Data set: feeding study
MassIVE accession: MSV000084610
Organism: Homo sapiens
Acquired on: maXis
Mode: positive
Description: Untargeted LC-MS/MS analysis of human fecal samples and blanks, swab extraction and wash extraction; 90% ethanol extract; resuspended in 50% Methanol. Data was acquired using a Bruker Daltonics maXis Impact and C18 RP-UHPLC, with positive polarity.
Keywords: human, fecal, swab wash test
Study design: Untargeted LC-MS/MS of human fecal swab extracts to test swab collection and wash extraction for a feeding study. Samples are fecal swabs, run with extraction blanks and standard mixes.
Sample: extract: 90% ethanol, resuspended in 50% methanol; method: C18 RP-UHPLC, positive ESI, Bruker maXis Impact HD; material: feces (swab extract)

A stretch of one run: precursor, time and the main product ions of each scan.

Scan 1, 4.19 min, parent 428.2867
m/z (Th);relative abundance
73.032;147
80.059;155
84.085;63
87.050;80
89.065;999
102.073;143
124.088;176
126.098;124
133.093;686
168.113;62
177.122;154
180.113;310
209.089;63
228.116;65
301.137;104
302.156;691
303.158;119
425.751;77

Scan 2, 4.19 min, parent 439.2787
m/z (Th);relative abundance
84.085;107
89.065;812
102.075;97
124.087;129
126.100;119
133.094;999
134.101;89
144.085;184
151.088;72
164.082;73
168.112;178
177.122;619
180.113;393
181.115;88
221.152;80
246.148;95
315.187;85
437.255;69

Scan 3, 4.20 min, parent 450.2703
m/z (Th);relative abundance
84.087;26
89.065;81
97.071;23
110.077;19
126.099;35
130.095;20
133.094;60
144.087;33
166.097;22
177.122;45
180.114;125
233.085;30
251.096;22
425.254;21
447.261;142
447.765;77
448.263;25
450.270;999

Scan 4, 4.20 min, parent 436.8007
m/z (Th);relative abundance
87.049;172
89.065;999
123.088;87
124.087;95
126.099;99
130.095;86
133.094;801
144.089;127
164.081;109
166.099;128
168.112;190
177.123;428
180.112;682
181.116;124
221.150;126
419.250;97
434.292;131
435.245;200

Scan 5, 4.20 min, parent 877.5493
m/z (Th);relative abundance
123.047;6
133.093;8
156.085;6
180.113;22
229.169;6
303.191;7
305.205;12
415.212;10
469.275;6
471.249;6
485.257;6
489.268;13
501.261;7
502.257;6
505.243;8
874.585;9
875.445;6
877.549;999

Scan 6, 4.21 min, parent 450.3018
m/z (Th);relative abundance
73.033;311
80.059;126
84.086;109
87.050;113
89.065;995
102.074;247
120.088;58
124.087;220
126.100;112
130.094;60
133.094;999
164.082;57
166.098;60
177.124;251
180.114;401
294.165;68
447.264;109
447.763;98

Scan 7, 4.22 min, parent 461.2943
m/z (Th);relative abundance
84.086;66
87.050;98
89.065;869
102.075;87
123.050;69
124.087;121
126.099;94
131.078;82
133.094;999
134.097;112
144.086;245
166.098;102
168.112;99
177.123;519
180.113;711
181.117;87
196.073;56
221.147;90

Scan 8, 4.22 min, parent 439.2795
m/z (Th);relative abundance
84.086;175
89.066;509
116.078;185
120.088;150
126.099;163
128.080;140
133.095;565
144.086;215
151.084;152
166.098;181
168.113;215
177.123;261
180.113;999
181.114;143
182.129;147
192.113;171
237.122;183
267.135;153

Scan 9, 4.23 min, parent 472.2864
m/z (Th);relative abundance
89.065;67
123.050;21
126.101;24
133.094;59
144.086;32
166.097;29
168.112;17
177.123;36
180.114;138
181.117;18
233.089;24
277.115;17
309.104;22
347.184;20
469.276;104
469.780;82
470.277;28
472.286;999

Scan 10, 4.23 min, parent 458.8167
m/z (Th);relative abundance
84.087;96
89.065;825
102.074;145
123.050;95
124.088;119
126.099;139
133.094;850
144.087;156
151.085;84
166.097;147
168.113;176
177.123;499
180.113;999
181.116;95
221.150;118
233.092;186
251.140;114
457.267;129

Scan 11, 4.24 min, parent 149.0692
m/z (Th);relative abundance
77.043;219
95.055;93
105.041;999
106.046;51
149.070;196

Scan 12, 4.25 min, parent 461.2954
m/z (Th);relative abundance
84.086;140
89.065;596
105.040;206
126.098;187
133.095;631
144.086;127
166.098;204
168.111;188
177.124;292
180.114;999
181.115;146
184.145;170
233.094;752
249.125;124
251.104;144
251.141;206
253.158;145
301.172;141

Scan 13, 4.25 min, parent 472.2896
m/z (Th);relative abundance
73.032;165
80.060;127
87.050;123
89.065;864
102.074;264
124.088;186
133.094;894
134.098;70
146.103;79
156.091;87
166.098;120
177.124;278
180.113;350
233.095;151
263.143;85
469.280;160
469.780;82
472.288;999

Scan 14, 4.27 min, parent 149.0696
m/z (Th);relative abundance
77.044;369
95.055;119
105.041;999
106.045;75
149.070;193

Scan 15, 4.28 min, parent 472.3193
m/z (Th);relative abundance
73.033;185
80.060;204
89.065;804
102.074;296
124.090;373
126.099;162
133.095;999
156.089;170
177.124;268
180.114;623
181.116;147
209.092;139
233.095;217
263.142;208
303.191;202
345.194;151
469.285;151
470.284;142

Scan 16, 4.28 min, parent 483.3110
m/z (Th);relative abundance
89.066;656
102.074;104
110.078;133
126.098;117
130.095;139
133.095;870
144.088;234
156.087;215
164.082;119
166.099;119
168.116;111
177.124;368
180.115;999
209.089;106
213.136;109
233.094;97
438.328;121
481.285;97

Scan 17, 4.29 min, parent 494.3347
m/z (Th);relative abundance
73.033;135
80.060;154
87.050;109
89.066;999
90.069;86
102.075;200
111.080;76
124.089;201
133.095;753
134.098;95
146.104;71
177.124;195
180.114;454
233.093;120
320.158;76
374.212;162
491.296;84
491.796;78

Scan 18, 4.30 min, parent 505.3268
m/z (Th);relative abundance
87.049;125
89.066;663
102.075;93
120.089;75
123.051;138
124.088;119
131.079;80
133.095;999
144.087;181
166.100;114
168.113;110
177.125;599
180.115;669
181.118;76
221.154;173
233.096;171
293.157;77
295.169;79

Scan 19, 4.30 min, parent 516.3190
m/z (Th);relative abundance
73.033;38
80.060;42
87.050;34
89.066;299
90.069;22
102.075;98
124.089;80
133.095;336
134.099;22
144.086;20
146.104;34
155.110;21
177.124;107
180.114;84
221.152;21
513.307;62
513.811;37
516.318;999

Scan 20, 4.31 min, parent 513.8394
m/z (Th);relative abundance
73.034;159
80.060;191
87.050;112
89.066;783
102.075;276
124.089;274
131.079;53
133.095;999
134.099;57
144.087;71
146.105;71
155.110;60
166.100;68
168.115;65
177.124;304
180.114;202
221.153;73
277.117;46

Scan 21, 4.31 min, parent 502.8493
m/z (Th);relative abundance
89.066;177
126.099;69
133.095;217
144.088;51
166.100;44
177.125;115
180.114;269
196.111;45
199.121;61
295.172;39
357.206;186
358.212;55
374.210;46
375.218;999
376.220;198
377.222;39
500.310;552
501.311;220

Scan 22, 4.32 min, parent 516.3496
m/z (Th);relative abundance
73.034;194
80.060;130
87.050;163
89.066;911
102.075;309
124.090;278
133.095;999
155.110;75
177.125;333
180.115;365
211.124;195
373.202;448
374.207;135
391.214;152
392.216;77
498.293;75
513.338;166
514.340;105

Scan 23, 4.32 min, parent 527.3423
m/z (Th);relative abundance
80.060;61
89.066;766
102.075;103
116.079;62
124.087;91
126.099;75
133.095;999
134.099;73
144.087;325
166.100;131
175.108;72
177.124;592
180.115;619
221.154;164
287.166;68
296.216;67
303.189;76
525.324;68

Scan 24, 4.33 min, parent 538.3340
m/z (Th);relative abundance
73.033;45
80.060;31
87.050;44
89.066;269
102.075;95
124.089;83
131.081;16
133.095;340
134.098;22
144.088;21
146.105;31
155.111;28
166.102;16
177.125;132
180.115;81
535.325;49
535.826;36
538.334;999

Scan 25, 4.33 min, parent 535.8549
m/z (Th);relative abundance
73.034;88
80.061;108
87.051;101
89.066;902
102.075;276
111.081;67
117.099;46
124.089;252
133.095;999
134.100;75
144.088;52
146.104;63
155.110;85
166.101;87
168.115;59
177.124;321
180.115;342
221.154;77

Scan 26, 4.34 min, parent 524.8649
m/z (Th);relative abundance
84.085;85
89.066;659
102.074;124
103.047;79
124.089;87
126.101;106
133.095;999
134.102;82
144.088;192
166.100;193
168.113;135
177.125;510
180.115;691
221.154;227
281.155;80
364.252;107
392.247;82
523.309;245

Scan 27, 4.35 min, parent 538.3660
m/z (Th);relative abundance
73.034;117
80.060;160
87.051;103
89.066;832
90.069;56
102.075;271
124.090;253
131.078;86
133.096;999
134.099;88
146.104;95
155.111;120
166.101;45
168.117;47
177.125;302
180.115;300
181.117;75
535.327;72

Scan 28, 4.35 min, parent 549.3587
m/z (Th);relative abundance
87.050;90
89.066;679
102.075;67
124.090;75
131.079;58
133.095;999
134.099;68
144.087;359
166.101;150
168.116;79
177.126;582
178.128;64
180.115;409
188.116;62
221.154;118
283.195;47
528.295;72
547.350;81

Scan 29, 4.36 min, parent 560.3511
m/z (Th);relative abundance
73.034;28
80.061;34
87.050;32
89.066;249
102.075;77
124.089;76
133.096;333
134.100;26
144.088;26
146.106;19
155.111;29
166.101;20
177.125;117
180.115;51
557.342;42
557.845;29
558.345;22
560.351;999

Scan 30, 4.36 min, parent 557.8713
m/z (Th);relative abundance
73.034;88
80.061;91
87.051;133
89.066;647
102.075;256
111.081;53
124.090;218
131.081;58
133.096;999
134.099;53
144.089;67
146.105;69
155.111;80
166.102;54
177.125;337
180.115;146
181.120;37
221.153;60

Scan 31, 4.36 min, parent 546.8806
m/z (Th);relative abundance
87.051;112
89.066;695
102.076;132
103.048;103
130.075;123
133.095;999
144.088;157
166.100;103
177.126;437
180.116;428
221.155;127
343.189;112
500.295;172
528.294;424
529.251;230
529.298;142
545.325;187
545.372;166

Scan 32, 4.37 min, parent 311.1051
m/z (Th);relative abundance
92.057;163
108.053;353
127.060;39
141.064;38
154.073;99
155.081;64
156.023;379
156.089;999
157.092;65
173.072;79
218.040;106
230.098;44
245.122;114
311.105;177

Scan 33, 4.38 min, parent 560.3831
m/z (Th);relative abundance
73.034;133
80.061;135
87.051;91
89.066;757
102.076;334
123.053;51
124.090;246
133.096;999
146.105;98
155.111;111
168.116;82
177.126;379
180.116;301
221.157;62
303.192;58
333.090;99
557.367;233
558.370;149

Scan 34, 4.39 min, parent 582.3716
m/z (Th);relative abundance
73.034;48
80.061;56
87.051;65
89.067;345
102.076;136
124.090;127
131.081;27
133.096;491
134.100;40
144.088;30
146.105;45
155.112;51
168.117;32
177.126;173
180.116;78
221.155;29
579.360;51
582.368;999

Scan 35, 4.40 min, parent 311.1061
m/z (Th);relative abundance
92.057;188
108.053;374
127.060;40
141.065;43
154.074;106
155.081;63
156.024;357
156.089;999
157.092;65
173.072;85
218.040;90
230.098;44
245.123;103
311.106;147

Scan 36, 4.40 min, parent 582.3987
m/z (Th);relative abundance
73.035;115
80.061;118
87.051;111
89.067;706
102.076;302
111.082;75
124.090;250
131.080;68
133.097;999
134.101;60
146.105;70
155.112;93
166.103;69
177.126;340
180.116;259
221.156;49
460.293;50
579.364;75

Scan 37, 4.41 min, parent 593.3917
m/z (Th);relative abundance
87.052;82
89.067;588
124.090;110
126.102;78
133.097;999
144.088;292
166.104;184
168.117;126
177.127;415
180.116;585
188.118;83
221.156;148
303.194;75
333.091;95
344.200;90
346.191;152
590.405;203
591.372;121

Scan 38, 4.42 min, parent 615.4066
m/z (Th);relative abundance
87.051;75
89.067;705
102.075;95
124.091;76
133.096;999
134.100;92
144.088;271
166.103;210
177.126;592
178.129;65
180.117;373
188.118;70
221.156;183
346.191;63
471.287;70
611.876;79
612.374;114
613.379;89

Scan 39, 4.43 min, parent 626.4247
m/z (Th);relative abundance
73.035;63
80.061;118
87.050;93
89.067;673
102.076;209
124.090;240
133.096;999
144.087;84
146.105;88
155.112;116
166.104;72
177.126;353
180.116;189
377.202;108
502.296;92
623.080;300
623.387;95
624.080;73

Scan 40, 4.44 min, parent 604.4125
m/z (Th);relative abundance
73.034;64
87.051;125
89.067;590
102.075;208
124.090;190
133.096;999
134.101;52
146.107;82
155.112;139
168.119;68
177.127;329
180.116;303
277.118;82
301.177;79
303.195;50
443.231;56
601.370;56
602.377;48

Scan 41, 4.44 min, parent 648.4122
m/z (Th);relative abundance
89.067;101
102.076;31
124.091;42
133.096;200
144.089;33
155.112;30
166.103;21
177.126;81
180.117;25
241.094;62
259.106;97
277.118;159
377.202;27
443.230;353
444.234;103
502.294;28
645.403;30
648.413;999

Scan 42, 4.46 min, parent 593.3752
m/z (Th);relative abundance
343.190;606
344.197;999
345.201;238
468.283;230
469.288;196
470.296;123
591.359;37
593.375;355

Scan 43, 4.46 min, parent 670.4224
m/z (Th);relative abundance
80.060;15
87.050;17
89.066;116
102.075;32
124.090;36
131.079;18
133.095;217
134.098;18
144.087;30
146.105;16
155.110;23
166.102;20
177.124;108
180.115;30
221.155;23
667.411;39
667.913;23
670.421;999

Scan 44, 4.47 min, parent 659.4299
m/z (Th);relative abundance
89.066;553
124.089;83
131.081;87
133.095;999
144.088;274
166.101;125
175.109;72
177.124;431
180.115;292
181.120;69
188.118;92
210.132;70
221.153;141
352.247;82
518.289;74
655.895;73
656.397;93
657.407;113

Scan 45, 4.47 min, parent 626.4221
m/z (Th);relative abundance
89.066;230
102.074;109
124.089;116
133.095;421
180.115;490
301.176;184
303.190;112
343.191;114
344.199;178
377.201;177
468.283;424
469.286;155
502.290;137
541.047;107
593.376;291
594.381;108
623.075;999
624.073;248

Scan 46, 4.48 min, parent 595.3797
m/z (Th);relative abundance
166.095;47
343.184;74
344.191;176
345.199;647
346.202;140
470.290;999
471.293;302
472.296;48
593.363;51
595.379;670

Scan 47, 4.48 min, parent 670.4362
m/z (Th);relative abundance
80.058;120
87.049;130
89.064;625
102.073;273
124.087;289
131.077;66
133.093;999
134.095;102
144.085;115
146.102;120
155.108;167
166.098;89
175.107;75
177.122;509
180.112;253
221.152;70
667.402;115
667.906;99

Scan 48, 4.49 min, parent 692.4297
m/z (Th);relative abundance
87.048;29
89.064;156
102.073;53
124.087;42
131.078;20
133.093;264
134.097;21
144.085;36
146.101;26
155.107;25
166.099;36
173.138;21
177.121;108
180.111;29
221.149;27
689.414;39
689.914;23
692.423;999

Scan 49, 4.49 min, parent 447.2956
m/z (Th);relative abundance
73.033;441
80.059;187
87.049;124
89.064;987
97.070;181
102.073;365
124.087;243
133.092;999
137.067;188
146.103;121
166.095;171
168.110;220
177.121;240
180.111;599
210.139;160
220.145;131
221.150;125
404.310;121

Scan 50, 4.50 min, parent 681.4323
m/z (Th);relative abundance
87.049;79
89.065;517
102.073;138
124.085;73
126.098;74
131.077;104
133.093;999
134.095;64
139.082;57
144.085;255
166.099;134
177.122;445
180.112;393
188.113;107
221.149;117
609.393;73
678.398;180
679.389;60

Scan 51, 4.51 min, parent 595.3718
m/z (Th);relative abundance
166.093;56
343.179;47
344.187;118
345.195;649
346.198;142
470.284;999
471.287;297
472.290;49
593.357;34
595.372;655

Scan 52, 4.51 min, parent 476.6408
m/z (Th);relative abundance
73.031;301
80.058;211
87.047;149
89.063;902
90.066;52
102.072;340
111.080;67
124.085;215
131.074;61
133.091;999
137.065;66
144.082;89
146.100;61
166.096;65
177.119;309
178.123;56
180.109;356
221.146;66

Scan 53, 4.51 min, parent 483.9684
m/z (Th);relative abundance
73.031;136
87.048;146
89.063;855
102.071;289
124.085;244
133.091;999
144.082;174
146.100;104
166.094;106
177.118;474
180.109;319
221.148;99
349.195;95
393.226;115
437.252;133
481.285;160
481.944;302
482.279;298

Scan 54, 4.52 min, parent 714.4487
m/z (Th);relative abundance
80.058;50
87.047;105
89.063;469
102.071;182
117.095;51
124.086;160
133.091;999
134.095;75
144.082;125
146.100;70
155.106;143
166.094;109
175.103;64
177.119;415
180.109;210
221.146;126
711.420;97
711.926;71

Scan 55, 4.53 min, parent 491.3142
m/z (Th);relative abundance
73.031;319
80.057;199
87.047;176
89.063;998
102.071;330
124.085;275
133.090;999
134.095;76
141.107;85
144.081;73
146.099;72
166.095;54
177.118;310
180.108;204
221.146;59
259.152;79
404.232;149
405.237;60

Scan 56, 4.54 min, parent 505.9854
m/z (Th);relative abundance
73.031;233
80.057;177
87.047;137
89.063;899
90.065;40
102.071;333
124.085;325
133.090;999
134.094;57
144.082;80
146.099;42
152.064;49
155.105;45
166.095;72
177.118;385
180.108;120
221.147;62
309.097;92

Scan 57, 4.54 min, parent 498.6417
m/z (Th);relative abundance
73.031;127
80.057;141
87.047;117
89.062;691
102.070;257
124.084;263
133.091;999
144.081;206
146.098;138
166.094;117
168.109;105
177.118;446
180.109;245
349.197;82
393.222;109
437.247;111
481.276;92
496.952;151

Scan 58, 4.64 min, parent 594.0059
m/z (Th);relative abundance
73.026;153
80.052;135
87.041;138
89.057;718
102.064;299
124.077;249
131.066;40
133.082;999
134.085;55
144.072;108
146.089;105
155.094;98
166.084;76
177.107;377
180.096;59
188.098;58
221.131;69
470.252;55

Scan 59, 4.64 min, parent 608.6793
m/z (Th);relative abundance
73.026;107
80.052;122
87.041;126
89.057;622
102.064;298
124.077;299
131.066;67
133.082;999
144.073;142
146.089;139
155.094;117
166.085;98
177.106;445
180.096;426
221.131;93
301.146;134
303.161;245
317.140;177

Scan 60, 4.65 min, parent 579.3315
m/z (Th);relative abundance
73.027;143
80.052;180
87.041;102
89.057;694
102.064;317
111.071;48
124.076;370
131.066;78
133.082;999
134.085;66
144.072;74
146.089;114
155.094;88
166.085;61
168.099;49
177.107;396
180.097;152
221.130;58

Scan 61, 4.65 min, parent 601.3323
m/z (Th);relative abundance
73.026;111
80.052;104
87.040;84
89.057;628
102.064;212
124.077;273
133.081;999
144.072;244
146.089;155
166.085;170
177.106;618
180.096;136
188.097;92
221.132;152
393.197;73
437.224;95
599.309;202
599.645;144

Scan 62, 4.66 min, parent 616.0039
m/z (Th);relative abundance
73.026;109
80.052;100
87.042;126
89.057;678
102.064;254
124.077;288
133.082;999
144.072;324
146.089;131
166.085;220
168.101;76
177.107;594
180.097;141
188.097;114
221.132;187
613.321;76
613.985;237
614.321;215

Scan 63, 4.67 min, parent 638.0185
m/z (Th);relative abundance
73.025;131
80.051;123
87.040;127
89.055;689
102.062;299
111.068;48
117.085;44
124.075;300
131.064;61
133.079;999
134.082;60
144.070;112
146.087;123
155.092;102
166.082;99
177.104;422
188.094;41
221.127;88

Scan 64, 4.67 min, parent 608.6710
m/z (Th);relative abundance
73.025;121
80.051;168
87.040;147
89.055;705
102.062;350
124.074;370
133.080;999
134.083;91
144.070;100
146.086;137
155.092;100
166.081;77
177.103;432
180.093;791
181.096;68
301.141;193
303.156;403
317.134;196

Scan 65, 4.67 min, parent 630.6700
m/z (Th);relative abundance
73.024;99
80.050;106
87.040;116
89.055;705
102.063;246
124.074;295
133.079;999
144.070;348
146.087;153
166.082;217
177.104;615
180.093;131
188.093;118
221.129;135
303.156;258
613.321;94
628.648;180
628.985;132

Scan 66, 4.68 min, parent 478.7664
m/z (Th);relative abundance
73.024;350
80.051;182
87.040;185
89.055;999
90.058;70
102.063;393
124.074;253
133.079;927
134.084;74
146.087;101
147.030;60
155.092;71
177.104;360
180.093;265
181.093;51
196.075;56
251.071;69
331.150;72

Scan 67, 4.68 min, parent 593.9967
m/z (Th);relative abundance
73.025;162
80.050;148
89.055;575
102.063;328
124.075;242
133.079;999
146.087;152
155.092;156
177.104;430
180.093;554
287.125;861
288.128;230
344.154;158
345.163;229
416.178;473
470.244;442
471.245;156
591.215;165

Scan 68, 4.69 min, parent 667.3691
m/z (Th);relative abundance
73.025;90
80.050;107
87.040;117
89.055;650
102.063;280
124.074;269
131.064;61
133.079;999
134.083;57
144.070;131
146.087;128
155.092;113
166.082;115
175.087;52
177.104;441
178.108;47
188.095;47
221.127;90

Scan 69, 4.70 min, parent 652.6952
m/z (Th);relative abundance
73.025;82
80.051;127
87.040;105
89.055;584
102.063;288
111.067;44
117.085;48
124.075;308
133.080;999
134.083;53
144.071;105
146.087;135
155.092;117
166.082;88
177.104;401
180.093;72
188.094;44
221.128;81

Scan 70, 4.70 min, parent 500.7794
m/z (Th);relative abundance
73.025;342
80.051;171
87.040;194
89.056;910
102.063;343
111.067;56
115.071;53
124.074;323
131.064;98
133.079;999
134.083;74
144.070;89
146.087;130
166.080;48
168.097;66
177.104;333
180.094;103
221.129;73

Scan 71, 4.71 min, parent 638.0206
m/z (Th);relative abundance
73.025;124
80.051;124
87.041;142
89.055;685
102.063;316
117.085;68
124.075;369
133.080;999
134.083;57
144.069;99
146.088;121
155.091;128
166.081;119
177.104;438
180.094;166
221.129;73
468.227;68
593.306;58

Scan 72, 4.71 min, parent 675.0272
m/z (Th);relative abundance
87.040;83
89.055;640
102.063;168
124.075;269
131.063;81
133.080;999
144.070;258
146.087;128
155.092;81
166.082;206
177.104;525
180.094;118
188.095;139
210.105;91
221.129;147
672.674;161
673.006;131
673.346;105

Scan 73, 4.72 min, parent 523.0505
m/z (Th);relative abundance
73.026;352
80.052;218
87.041;142
89.057;999
90.060;39
102.064;380
111.069;44
124.077;302
131.065;46
133.082;981
134.085;57
144.072;95
146.089;121
155.094;64
166.084;71
177.106;388
178.109;40
221.131;75

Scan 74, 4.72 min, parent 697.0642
m/z (Th);relative abundance
73.026;100
80.052;95
87.041;133
89.056;579
102.064;252
124.077;376
131.066;77
133.081;999
134.085;77
144.072;147
146.089;201
155.093;116
166.085;147
168.101;64
177.106;524
180.096;64
188.097;73
221.132;110
